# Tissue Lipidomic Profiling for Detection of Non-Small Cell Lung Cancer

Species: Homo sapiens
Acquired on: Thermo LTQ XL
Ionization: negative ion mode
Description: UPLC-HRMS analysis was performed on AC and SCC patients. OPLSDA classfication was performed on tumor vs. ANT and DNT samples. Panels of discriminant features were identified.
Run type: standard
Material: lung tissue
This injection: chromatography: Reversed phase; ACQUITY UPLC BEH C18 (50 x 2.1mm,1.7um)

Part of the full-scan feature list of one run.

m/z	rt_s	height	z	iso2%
290.0398	714	2.5e4	-	-
213.0775	714	2.4e4	-	-
181.0043	714	2.1e4	-	-
130.0498	715	1.9e4	-	-
131.0351	716	5.1e4	-	-
201.0413	716	3.1e4	-	-
205.9184	716	3.0e4	-	-
113.0178	716	2.9e4	-	-
439.0769	716	2.9e4	-	-
286.9704	716	2.7e4	-	-
453.0870	716	2.6e4	-	-
148.0143	716	2.5e4	-	-
239.0575	716	2.3e4	-	-
225.0779	716	2.1e4	-	-
159.9748	716	2.0e4	-	-
223.0622	717	4.6e4	-	-
185.9682	717	3.3e4	-	-
298.9576	717	3.0e4	-	-
219.0519	717	2.7e4	-	-
343.1247	717	2.5e4	-	-
216.9970	717	2.3e4	-	-
206.0467	717	2.2e4	-	-
294.9530	717	2.0e4	-	-
271.0076	719	5.6e4	-	-
163.0392	719	2.8e4	-	-
199.8494	719	2.7e4	-	-
212.0575	719	2.7e4	-	-
201.1128	719	2.3e4	-	-
192.8898	719	2.0e4	-	-
700.9096	720	3.6e4	-	-
415.9255	720	2.5e4	-	-
555.1190	720	2.3e4	-	-
204.0298	721	2.9e4	-	-
455.0618	721	2.8e4	-	-
182.9880	721	2.6e4	-	-
325.9559	721	2.5e4	-	-
170.0464	721	2.2e4	-	-
166.0501	721	2.2e4	-	-
210.0417	721	2.1e4	-	-
249.0782	721	1.6e4	-	-
